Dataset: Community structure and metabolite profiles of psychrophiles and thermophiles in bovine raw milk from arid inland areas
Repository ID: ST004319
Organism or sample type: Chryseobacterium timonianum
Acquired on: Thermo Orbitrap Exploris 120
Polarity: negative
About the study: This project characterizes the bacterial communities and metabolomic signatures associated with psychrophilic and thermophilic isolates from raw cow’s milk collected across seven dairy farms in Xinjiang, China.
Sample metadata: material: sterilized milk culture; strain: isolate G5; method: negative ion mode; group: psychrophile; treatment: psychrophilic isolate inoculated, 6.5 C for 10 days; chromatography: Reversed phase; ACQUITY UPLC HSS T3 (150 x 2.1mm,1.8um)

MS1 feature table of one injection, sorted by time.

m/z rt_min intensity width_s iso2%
275.8802 1.84 1.4e4 18 -
159.8924 1.84 1.3e4 5 -
117.9288 1.85 1.4e5 3 -
129.0559 1.85 1.4e5 44 -
145.0144 1.85 1.2e4 39 -
214.9494 1.88 1.9e4 37 -
126.0310 1.88 1.2e4 7 -
117.9288 1.89 1.4e5 3 -
112.9552 1.89 1.5e4 26 -
112.9863 1.91 6.6e4 2 -
195.9138 1.92 1.2e4 7 -
101.0246 1.93 8.9e4 3 -
102.9337 1.95 1.6e4 22 -
117.9288 1.96 1.4e5 4 -
112.9865 1.97 6.0e4 2 -
130.0875 1.98 5.2e4 4 -
194.8909 2.00 1.2e4 5 -
101.0246 2.05 8.9e4 5 -
117.9288 2.06 1.3e5 6 -
289.9383 2.06 1.4e4 86 -
173.0549 2.08 1.4e4 8 -
140.9863 2.10 1.3e4 8 -
315.0213 2.10 2.9e4 70 -
130.0875 2.11 5.3e4 10 -
241.1447 2.11 2.4e4 6 -
272.9593 2.12 2.1e4 45 -
112.9863 2.12 6.6e4 2 -
173.0247 2.13 1.5e4 7 -
101.0246 2.14 9.0e4 3 -
173.0556 2.14 1.8e4 15 -
195.9138 2.14 1.5e4 26 -
160.9763 2.15 2.6e4 122 -
126.0311 2.17 1.2e4 15 -
101.0246 2.18 8.7e4 1 -
159.9792 2.21 2.3e4 54 -
101.0246 2.22 8.9e4 2 -
130.9838 2.23 2.3e4 110 -
101.0246 2.25 8.3e4 4 -
402.9169 2.25 1.5e4 35 -
356.9241 2.26 2.2e4 76 -
194.8909 2.26 1.2e4 16 -
122.0249 2.27 4.3e4 5 -
158.9787 2.29 1.6e5 160 -
116.9265 2.29 1.4e4 3 -
101.0246 2.35 8.3e4 2 -
444.9792 2.37 1.7e4 80 -
130.0875 2.38 5.5e4 28 -
237.1135 2.38 1.2e4 6 -
101.0246 2.41 8.5e4 3 -
194.9159 2.43 3.7e4 14 -
173.0555 2.45 1.5e4 9 -
143.9158 2.47 1.2e5 35 -
101.0246 2.47 9.1e4 4 -
288.9368 2.47 7.8e4 133 -
195.9140 2.47 1.5e4 22 -
111.0202 2.49 5.4e4 5 -
101.0246 2.52 8.2e4 3 -
195.9140 2.53 1.9e4 11 -
101.0246 2.55 9.0e4 6 -
290.9343 2.57 1.3e4 42 -
351.8589 2.59 1.3e4 5 -
195.9140 2.61 1.4e4 4 -
189.0195 2.61 1.3e4 6 -
239.1292 2.62 4.7e4 7 -
122.0249 2.63 4.2e4 24 -
275.8886 2.64 2.0e4 104 -
173.0556 2.65 1.5e4 20 -
130.0875 2.66 5.0e4 1 -
194.9166 2.69 3.0e4 30 -
140.9862 2.69 1.2e4 5 -
111.0202 2.71 5.7e4 9 -
351.8590 2.71 1.2e4 5 -
112.9863 2.73 6.6e4 2 -
143.9158 2.73 1.3e5 16 -
173.0358 2.79 1.2e4 46 -
372.9017 2.79 2.0e4 110 -
140.9863 2.80 1.2e4 11 -
195.9137 2.83 1.6e4 11 -
173.0552 2.83 1.3e4 18 -
130.0875 2.84 5.4e4 33 -
274.8909 2.85 3.4e4 122 -
122.0250 2.90 4.1e4 25 -
351.8698 2.90 2.3e4 77 -
175.9597 2.90 1.9e4 93 -
101.0246 2.91 8.3e4 4 -
194.9173 2.91 2.8e4 22 -
418.8947 2.91 2.9e4 97 -
111.0202 2.92 5.1e4 10 -
146.9614 2.95 5.6e4 177 -
111.0202 2.97 4.9e4 2 -
306.9097 3.01 1.3e4 48 -
194.9165 3.01 2.5e4 5 -
101.0246 3.03 8.5e4 7 -
195.9141 3.07 1.7e4 17 -
194.9171 3.08 2.2e4 6 -
173.0557 3.09 1.3e4 14 -
143.9158 3.14 1.4e5 26 -
178.9491 3.14 1.5e4 60 -
460.9568 3.14 2.0e4 79 -
195.9141 3.19 1.8e4 18 -
101.0246 3.21 8.3e4 4 -
128.0355 3.21 3.7e4 12 -
194.9245 3.24 1.6e4 70 -
182.0461 3.25 1.2e5 32 -
130.0875 3.25 5.0e4 9 -
434.8722 3.25 2.0e4 61 -
436.8675 3.25 1.6e4 65 -
300.9994 3.28 3.4e4 32 -
240.0436 3.28 1.3e4 5 -
452.8452 3.30 1.9e4 62 -
324.8825 3.31 1.9e4 83 -
304.9144 3.31 8.8e4 98 -
322.8872 3.32 4.3e4 108 -
149.9371 3.32 1.3e4 56 -
173.0552 3.32 1.2e4 15 -
101.0246 3.33 8.3e4 5 -
213.9640 3.33 1.4e4 5 -
194.9244 3.38 1.4e4 8 -
143.9158 3.40 1.4e5 16 -
101.0246 3.40 8.5e4 3 -
173.0556 3.41 1.2e4 8 -
111.0202 3.42 5.0e4 6 -
194.9244 3.42 1.6e4 4 -
130.0875 3.44 5.0e4 12 -
194.9168 3.44 1.8e4 5 -
101.0246 3.47 8.5e4 4 -
148.9190 3.47 1.7e4 98 -
143.9158 3.49 1.6e5 9 -
209.0821 3.49 1.5e4 12 -
323.8849 3.49 1.4e4 78 -
225.1136 3.50 1.5e4 5 -
339.1087 3.51 1.5e5 3 -
375.0854 3.51 1.6e4 3 -
173.0546 3.51 1.2e4 9 -
457.0449 3.51 2.7e4 3 -
402.1046 3.51 2.5e4 3 -
146.9236 3.53 3.7e4 121 -
101.0246 3.54 7.8e4 3 -
194.9244 3.54 1.6e4 6 -
111.0202 3.55 4.9e4 9 -
447.0573 3.55 1.4e4 3 -
128.0355 3.55 3.5e4 17 -
102.9338 3.55 2.5e4 136 -
195.9140 3.58 1.8e4 14 -
237.0407 3.61 2.9e4 3 -
173.0555 3.61 1.3e4 9 -
101.0246 3.61 8.1e4 5 -
194.9244 3.64 1.6e4 6 -
244.9977 3.65 1.3e4 25 -
276.9195 3.65 1.3e4 61 -
101.0246 3.66 8.1e4 4 -
189.0195 3.66 1.6e4 3 -
192.9291 3.67 3.5e4 148 -
194.9174 3.67 1.9e4 6 -
194.9244 3.67 1.4e4 2 -
515.1782 3.69 3.9e4 2 -
193.9269 3.69 1.5e4 47 -
517.1574 3.70 1.8e4 4 -
431.1928 3.70 1.4e4 3 -
355.1031 3.70 3.2e4 2 -
418.0996 3.70 1.3e4 2 -
175.0401 3.71 2.2e4 2 -
473.0398 3.71 1.2e4 3 -
101.0246 3.72 8.5e4 5 -
191.0353 3.72 1.3e4 4 -
194.9245 3.73 1.6e4 10 -
421.1369 3.73 1.8e4 6 -
195.9137 3.73 1.6e4 10 -
112.9865 3.76 5.2e4 1 -
207.0124 3.77 1.8e4 2 -
187.1341 3.78 1.2e4 4 -
385.0934 3.79 1.8e4 3 -
227.0385 3.80 1.7e4 3 -
195.9136 3.80 1.5e4 4 -
194.9888 3.80 1.3e4 17 -
101.0246 3.82 8.2e4 6 -
237.0805 3.84 1.4e4 2 -
531.1730 3.85 1.3e4 3 -
195.9134 3.85 1.4e4 12 -
183.0049 3.86 3.3e4 14 -
319.1337 3.86 2.3e4 7 -
385.0934 3.86 2.0e4 2 -
337.0934 3.86 1.7e4 2 -
213.0259 3.87 3.3e4 30 -
177.0559 3.87 1.7e5 3 -
103.0403 3.87 1.9e4 6 -
361.1509 3.87 1.7e4 3 -
478.9297 3.87 1.4e4 16 -
182.0098 3.88 3.6e4 18 -
355.1104 3.88 2.0e4 6 -
450.9953 3.90 4.3e4 6 -
166.0512 3.90 1.9e4 5 -
169.0872 3.91 1.5e4 12 -
173.0554 3.91 1.2e4 5 -
211.0986 3.91 2.3e4 13 -
390.8746 3.91 1.5e4 84 -
229.0146 3.92 2.8e4 2 -
341.0737 3.92 1.9e4 3 -
275.0541 3.92 1.7e4 7 -
221.0821 3.93 3.5e4 6 -
195.9137 3.93 1.5e4 18 -
101.0246 3.94 8.4e4 2 -
311.1980 3.94 3.7e4 3 -
367.1037 3.94 2.5e4 2 -
123.9023 3.95 5.4e4 9 -
228.1608 3.95 3.0e4 2 -
470.1360 3.95 2.0e4 4 -
229.1448 3.95 1.4e4 19 -
173.0552 3.96 1.3e4 4 -
313.2137 3.97 1.7e4 2 -
122.0250 3.97 4.5e4 54 -
149.0246 3.97 2.5e4 3 -
141.9213 3.97 1.2e4 60 -
455.1496 3.98 7.6e4 3 -
123.9022 3.98 6.3e4 2 -
239.1292 3.98 1.2e4 6 -
418.2198 3.99 2.4e4 3 -
597.2204 3.99 2.4e4 2 -
187.9057 3.99 1.4e4 8 -
551.2141 3.99 1.7e4 2 -
185.1185 4.00 1.9e4 4 -
101.0246 4.00 8.7e4 4 -
227.1113 4.00 2.3e4 2 -
376.8574 4.00 1.7e4 29 -
567.2095 4.00 1.2e4 3 -
357.2399 4.01 1.7e5 3 -
457.1658 4.01 3.1e4 2 -
117.9289 4.02 1.4e5 42 -
313.2024 4.02 1.4e4 3 -
194.9176 4.03 2.5e4 19 -
537.1986 4.04 6.8e4 2 -
491.1929 4.04 2.2e4 2 -
383.0299 4.04 1.8e4 2 -
527.1698 4.04 1.3e4 2 -
227.1291 4.07 3.0e4 7 -
144.9160 4.07 2.3e4 119 -
298.0724 4.07 1.8e4 3 -
173.0555 4.07 1.6e4 6 -
549.2560 4.07 1.6e4 2 -
197.0206 4.08 2.3e4 10 -
114.9343 4.08 7.0e4 36 -
225.0081 4.08 1.4e4 2 -
175.0401 4.09 1.8e4 2 -
709.3453 4.10 3.0e4 2 -
135.0453 4.11 6.8e4 3 -
213.1497 4.11 3.2e4 2 -
257.1397 4.11 3.1e4 2 -
314.0676 4.11 1.6e4 2 -
114.9342 4.11 6.5e4 2 -
253.1449 4.12 1.7e4 8 -
329.0458 4.12 1.2e4 2 -
401.0881 4.13 3.5e4 2 -
395.0716 4.13 1.8e4 3 -
215.1289 4.13 1.4e4 13 -
197.1185 4.13 1.3e4 6 -
767.3506 4.13 1.4e4 2 -
101.0246 4.14 8.7e4 7 -
271.1204 4.14 5.8e4 4 -
447.1876 4.14 5.4e4 3 -
579.2096 4.14 1.5e4 2 -
196.0252 4.15 2.2e4 5 -
103.0403 4.15 1.5e4 9 -
173.0555 4.15 1.5e4 3 -
163.0403 4.15 7.0e4 3 -
303.2180 4.16 6.5e4 2 -
241.0543 4.16 2.7e4 2 -
189.0771 4.16 1.5e4 2 -
448.1910 4.16 1.4e4 2 -
394.8679 4.16 1.8e4 35 -
173.9576 4.17 1.6e4 19 -
414.2135 4.17 2.1e4 2 -
315.2180 4.18 3.9e4 3 -
269.1398 4.18 2.4e4 3 -
195.9141 4.18 1.7e4 10 -
197.9099 4.18 1.5e4 5 -
491.1929 4.18 1.3e4 2 -
461.0731 4.18 4.9e4 2 -
145.0144 4.18 1.5e4 22 -
204.9466 4.18 1.3e4 4 -
341.0668 4.19 3.9e4 2 -
306.0413 4.19 1.6e4 2 -
272.1044 4.19 1.5e4 5 -
553.0997 4.19 1.2e4 2 -
180.9895 4.19 5.6e4 7 -
551.2142 4.20 2.4e4 2 -
327.2180 4.20 1.4e5 3 -
101.0246 4.20 9.0e4 3 -
244.9856 4.21 1.5e5 7 -
195.9103 4.21 1.4e4 2 -
117.9288 4.21 1.8e5 9 -
143.9158 4.21 1.7e5 118 -
173.0554 4.21 1.6e4 6 -
129.0559 4.22 1.3e5 104 -
461.0976 4.22 6.3e4 28 -
345.0406 4.22 5.6e4 2 -
194.9174 4.22 2.9e4 12 -
243.1605 4.22 2.4e4 4 -
236.0786 4.22 1.9e4 2 -
199.0977 4.22 1.4e4 5 -
118.9271 4.22 4.6e4 35 -
400.9988 4.22 1.9e4 17 -
114.9343 4.23 8.2e4 11 -
240.9944 4.23 5.1e4 2 -
342.1013 4.23 2.7e4 2 -
194.9244 4.23 1.8e4 36 -
768.3457 4.23 1.6e4 3 -
352.0371 4.23 1.4e4 11 -
195.1391 4.23 9.0e4 2 -
741.3273 4.23 2.8e4 2 53
823.2864 4.23 2.5e4 3 -
339.0541 4.23 1.4e4 2 -
173.0357 4.23 1.3e4 9 -
389.9688 4.23 1.2e4 2 -
339.7963 4.23 1.2e4 8 -
551.1781 4.24 1.5e4 2 -
290.8942 4.24 1.5e4 9 -
373.0075 4.24 1.3e4 28 -
597.1837 4.24 1.4e4 3 -
490.9442 4.24 1.3e4 7 -
318.9050 4.25 2.6e4 2 -
693.3506 4.25 2.4e4 3 -
462.0991 4.25 1.8e4 12 -
316.9083 4.25 1.7e4 3 -
361.1657 4.25 1.3e4 2 -
224.0566 4.25 1.6e4 4 -
295.8397 4.25 1.3e4 4 -
343.1399 4.25 1.3e4 3 -
232.9249 4.26 2.3e4 16 -
326.0187 4.26 2.2e4 24 -
320.9020 4.26 1.6e4 3 -
459.0455 4.26 1.4e4 13 -
257.1762 4.27 2.5e4 4 -
299.1867 4.27 1.2e4 15 -
194.8967 4.27 2.0e4 11 -
348.0116 4.27 1.2e4 24 -
137.0246 4.28 2.9e4 34 -
405.9809 4.28 2.1e4 24 -
406.9783 4.28 1.6e4 8 -
482.9580 4.28 1.3e4 14 -
191.9466 4.28 1.2e4 8 -
257.0092 4.28 1.2e4 2 -
100.9338 4.28 8.8e4 23 -
309.0409 4.28 2.8e4 2 -
126.0311 4.28 1.2e4 28 -
236.0964 4.29 7.9e4 2 -
439.1546 4.29 4.0e4 2 -
221.0821 4.29 3.9e4 3 -
351.0404 4.29 2.6e4 25 -
464.9475 4.29 2.1e4 17 -
431.0988 4.29 2.1e4 2 -
303.2182 4.29 1.9e4 2 -
505.1722 4.29 1.3e4 3 -
402.2246 4.29 1.3e4 2 -
391.1766 4.29 4.0e4 2 -
154.9472 4.29 3.3e4 29 -
101.0246 4.30 9.6e4 5 -
193.0911 4.30 1.9e4 2 -
294.9826 4.31 2.8e4 3 -
253.1449 4.31 1.0e5 3 -
230.9865 4.31 5.0e4 4 -
209.1549 4.31 3.3e4 5 -
341.2450 4.31 3.3e4 3 -
353.0702 4.31 1.4e4 2 -
211.0615 4.31 1.2e4 11 -
106.0413 4.33 1.4e4 3 -
175.0402 4.33 3.1e4 2 -
177.0194 4.33 2.3e4 3 -
424.9887 4.33 1.5e4 16 -
259.1916 4.33 1.4e4 3 -
195.9144 4.33 1.2e4 2 -
325.1661 4.33 1.2e4 3 -
519.1511 4.33 1.2e4 1 -
129.0559 4.34 1.0e5 5 -
187.1341 4.34 1.6e4 5 -
163.0614 4.34 1.3e4 18 -
143.9016 4.35 3.7e4 3 -
429.1593 4.35 1.4e4 2 -
751.3554 4.35 1.3e4 2 -
475.0891 4.35 1.2e4 2 -
291.9274 4.36 8.3e4 3 -
459.0838 4.36 4.4e4 3 -
293.9231 4.36 2.2e4 2 -
533.2247 4.37 4.9e4 3 -
327.1818 4.37 1.3e4 3 -
116.0355 4.38 2.0e4 89 -
325.2024 4.38 1.2e4 13 -
403.0704 4.39 1.3e5 2 7
129.0559 4.39 9.4e4 2 -
241.1448 4.39 4.4e4 3 -
157.0871 4.39 3.8e4 3 -
294.9824 4.39 3.8e4 3 -
651.2300 4.39 2.6e4 2 -
201.0770 4.39 2.4e4 3 -
180.0316 4.39 2.1e4 4 -
111.0089 4.39 1.9e4 4 -
229.0719 4.39 1.7e4 2 -
591.1983 4.39 1.4e4 1 -
101.0246 4.39 1.1e5 3 -
385.1327 4.39 1.0e5 2 9
415.1653 4.39 2.8e4 2 -
